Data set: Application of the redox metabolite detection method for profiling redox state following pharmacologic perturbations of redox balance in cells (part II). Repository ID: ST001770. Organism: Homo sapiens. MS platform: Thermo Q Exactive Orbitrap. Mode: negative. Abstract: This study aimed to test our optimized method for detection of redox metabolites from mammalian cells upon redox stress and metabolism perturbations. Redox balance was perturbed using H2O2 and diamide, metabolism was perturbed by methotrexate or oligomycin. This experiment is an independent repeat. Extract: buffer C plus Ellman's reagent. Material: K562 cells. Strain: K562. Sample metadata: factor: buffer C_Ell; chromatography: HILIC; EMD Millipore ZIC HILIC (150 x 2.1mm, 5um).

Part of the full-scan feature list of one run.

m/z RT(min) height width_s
175.047 9.40 1.7e6 11
176.020 9.40 1.5e6 17
127.004 9.44 5.5e6 19
353.062 9.44 3.1e6 16
112.988 9.44 1.9e6 24
375.003 9.44 1.4e6 17
373.040 9.47 6.2e6 18
135.030 9.47 3.5e6 24
174.999 9.47 2.2e6 9
174.961 9.47 1.6e6 13
359.043 9.51 6.1e6 23
254.991 9.51 3.0e6 9
175.041 9.51 1.3e6 13
175.035 9.55 8.2e6 21
406.009 9.55 2.5e6 9
229.977 9.55 1.4e6 8
385.063 9.58 2.0e6 12
390.081 9.58 1.5e6 10
534.123 9.60 2.9e6 9
104.035 9.62 2.5e6 6
209.031 9.62 1.9e6 19
165.020 9.65 9.0e6 47
214.049 9.65 7.0e6 13
74.025 9.65 3.1e6 9
130.051 9.65 1.2e6 6
102.056 9.69 4.9e6 6
427.126 9.69 1.7e6 11
358.091 9.69 1.2e6 14
96.970 9.72 3.5e7 15
182.059 9.72 3.3e7 15
244.059 9.72 3.0e7 12
78.959 9.72 4.8e6 15
280.036 9.72 4.6e6 11
122.985 9.72 3.8e6 15
168.043 9.72 2.5e6 13
152.012 9.72 2.3e6 15
154.028 9.72 1.7e6 13
548.191 9.72 1.7e6 9
95.962 9.72 1.1e6 15
329.113 9.74 6.5e6 10
146.046 9.76 1.5e8 13
128.035 9.76 1.9e7 13
174.041 9.80 1.5e8 15
130.051 9.80 7.3e6 13
350.073 9.80 4.8e6 13
114.020 9.80 1.6e6 15
686.125 9.89 3.1e6 13
503.055 9.94 1.1e8 13
304.061 9.94 5.7e7 14
153.997 9.94 4.6e7 15
132.030 9.94 2.3e7 11
251.024 9.94 2.5e6 13
171.007 9.97 9.7e6 11
347.039 9.97 2.9e6 10
198.990 9.97 2.0e6 21
385.063 9.97 1.2e6 44
426.023 10.08 5.7e6 16
128.035 10.08 2.7e6 32
714.095 10.08 1.3e6 11
337.056 10.10 1.3e6 12
135.030 10.12 5.2e6 30
210.029 10.15 2.8e7 13
96.970 10.15 6.3e6 15
421.065 10.15 6.2e6 7
192.018 10.15 3.1e6 11
88.041 10.15 1.3e6 13
632.103 10.15 1.3e6 9
78.959 10.19 7.5e6 9
302.534 10.19 3.9e6 14
112.052 10.19 1.4e6 13
277.944 10.21 1.6e7 14
606.076 10.22 3.7e7 13
117.019 10.22 8.3e6 11
273.038 10.22 2.1e6 16
613.143 10.22 1.4e6 13
168.991 10.26 3.4e6 11
338.989 10.26 1.6e6 7
345.024 10.26 1.3e6 11
361.019 10.30 4.4e6 10
379.029 10.30 1.2e6 10
94.981 10.40 1.4e6 13
191.020 10.44 1.5e7 24
147.030 10.44 1.0e7 26
129.019 10.44 7.7e6 26
209.031 10.44 3.2e6 24
87.009 10.44 2.8e6 22
401.058 10.44 1.5e6 16
111.009 10.44 1.2e6 7
75.009 10.44 1.1e6 9
383.048 10.46 1.3e6 16
145.014 10.48 7.3e6 13
101.024 10.48 3.6e6 13
163.025 10.51 1.9e6 15
94.981 10.51 1.3e6 13
135.030 10.59 4.6e6 11
229.012 10.59 3.3e6 18
78.959 10.59 2.0e6 7
326.989 10.62 1.4e6 8
245.972 10.66 7.4e6 11
480.983 10.66 1.7e6 20
414.847 10.68 3.5e6 11
412.883 10.68 2.0e6 15
96.970 10.69 4.9e7 15
194.947 10.69 4.1e7 19
176.936 10.69 2.6e7 19
78.959 10.69 7.5e6 17
292.924 10.69 7.3e6 17
512.823 10.69 3.1e6 12
314.906 10.69 2.7e6 15
158.926 10.69 1.5e6 22
128.035 10.69 1.5e6 22
216.929 10.69 1.2e6 19
333.060 10.77 2.6e6 13
221.060 10.77 2.6e6 13
133.014 10.80 1.1e8 13
115.004 10.80 1.1e7 11
275.022 10.80 2.1e6 7
168.991 10.84 3.6e6 13
105.019 10.84 2.6e6 11
266.968 10.84 1.7e6 11
259.023 10.86 5.8e6 19
357.000 10.86 2.9e6 18
277.033 10.86 2.9e6 11
179.056 10.87 7.1e7 13
161.046 10.87 3.8e6 13
505.988 10.95 7.7e7 13
426.023 10.95 7.7e6 14
527.957 10.95 5.3e6 16
263.475 10.95 4.2e6 15
289.033 10.95 3.2e6 11
78.959 10.98 3.4e6 11
402.996 11.05 2.4e6 16
135.030 11.13 4.3e7 22
565.049 11.13 2.6e7 15
207.015 11.13 1.3e7 22
282.020 11.13 1.2e6 13
423.023 11.16 7.7e6 12
422.027 11.16 1.8e6 12
319.044 11.25 1.3e6 18
259.023 11.34 9.2e6 12
303.084 11.34 4.5e6 11
425.081 11.34 3.9e6 13
357.000 11.34 1.2e6 12
285.073 11.36 1.1e6 11
393.008 11.42 3.9e6 15
128.035 11.42 1.2e6 9
370.979 11.43 1.1e6 11
184.986 11.45 7.5e6 22
261.949 11.52 1.4e6 16
166.975 11.82 4.7e6 13
611.148 11.85 7.3e6 12
305.069 11.85 1.9e6 13
165.041 11.89 3.0e6 28
209.031 11.89 2.1e6 28
88.988 11.96 3.0e6 11
275.018 12.00 1.7e6 13
482.961 12.02 2.4e7 15
96.960 12.03 6.2e6 7
504.930 12.03 2.0e6 15
402.996 12.03 1.6e6 16
251.962 12.03 1.3e6 15
96.960 12.14 3.1e7 13
194.928 12.14 2.8e7 15
216.910 12.18 2.0e6 13
173.009 12.22 3.4e6 15
111.009 12.22 2.5e6 9
129.019 12.22 2.0e6 15
191.020 12.32 4.1e7 28
216.981 12.32 1.1e6 15
338.989 12.36 7.8e6 25
481.978 12.36 4.4e6 16
111.009 12.40 2.7e6 9
96.970 12.47 1.8e6 50
108.004 12.69 5.2e6 9
122.991 12.69 3.7e6 9
123.999 12.72 9.7e6 11
197.999 12.72 1.9e6 17
197.987 12.76 6.9e8 17
153.997 12.76 7.6e7 20
151.994 12.76 3.8e6 20
418.963 12.78 1.9e6 15
106.996 12.79 1.3e7 20
152.989 12.79 1.2e7 17
197.996 12.79 4.5e6 20
197.979 12.79 4.0e6 20
198.986 12.79 3.2e6 20
110.991 12.79 2.1e6 20
107.991 12.79 1.9e6 15
197.975 12.79 1.8e6 15
213.982 12.79 1.3e6 22
128.035 13.01 1.3e6 46
579.029 13.05 5.5e6 13
521.984 13.08 2.7e6 22
165.020 13.52 2.7e6 107
121.030 13.52 1.1e6 13
145.098 13.56 1.8e6 20
320.063 13.67 1.2e7 10
302.052 13.67 4.9e6 10
369.199 14.03 2.6e6 27
173.105 14.10 4.9e7 22
131.083 14.10 9.5e6 19
521.328 14.10 4.2e6 17
695.444 14.10 1.9e6 16
156.078 14.10 1.1e6 22
347.217 14.14 2.9e6 19
195.087 14.28 1.2e6 43
410.961 15.56 2.3e6 20
140.978 18.77 8.4e6 9
229.935 18.88 1.8e6 24
632.795 18.91 2.3e6 16
228.932 18.95 8.5e7 22
188.939 18.95 8.2e7 28
122.968 18.95 5.8e7 30
294.904 18.95 4.9e7 22
334.897 18.95 4.5e7 21
400.869 18.95 4.5e7 20
162.960 18.95 3.6e7 28
440.861 18.95 2.1e7 20
347.886 18.95 1.4e7 18
367.883 18.95 1.2e7 18
506.832 18.95 1.1e7 20
140.978 18.95 1.1e7 23
166.958 18.95 1.0e7 30
612.799 18.95 9.8e6 20
268.924 18.95 9.2e6 22
312.915 18.95 6.6e6 23
546.825 18.95 6.5e6 19
824.730 18.95 6.3e6 19
930.694 18.95 3.2e6 21
718.764 18.95 2.8e6 17
559.816 18.95 1.9e6 20
665.781 18.95 1.6e6 18
230.936 18.95 1.4e6 21
685.779 18.95 1.4e6 19
738.760 18.95 1.2e6 23
348.388 18.95 1.2e6 18
314.900 18.95 1.1e6 17
100.986 18.98 2.5e7 30
206.950 18.98 1.4e7 28
579.812 18.98 1.9e6 17
96.988 18.98 1.5e6 30
272.922 18.98 1.4e6 26
184.968 19.02 4.4e6 30
144.976 19.05 2.5e6 32
100.986 19.30 1.4e7 17
244.906 19.45 1.3e6 9
204.913 19.49 2.6e6 13
72.970 19.49 2.2e6 7
260.880 19.51 1.2e6 10
118.958 19.52 1.2e6 9
138.942 19.56 3.0e6 15
220.887 19.58 5.4e6 20
276.854 19.63 2.4e6 20
118.958 19.63 2.1e6 7
95.986 19.63 1.3e6 11
72.970 19.67 8.8e6 7
358.800 19.67 1.7e6 20
512.686 19.70 1.4e6 18
139.976 19.70 1.2e6 15
116.960 19.74 3.1e7 28
236.861 19.74 2.5e7 19
160.950 19.74 8.8e6 28
154.916 19.74 8.7e6 24
198.905 19.74 8.0e6 24
292.828 19.74 7.6e6 19
374.774 19.74 4.7e6 17
336.818 19.74 3.6e6 19
430.741 19.74 1.9e6 16
95.986 19.74 1.2e6 11
436.774 19.74 1.2e6 19
216.916 19.74 1.1e6 24
72.970 19.81 8.1e6 15
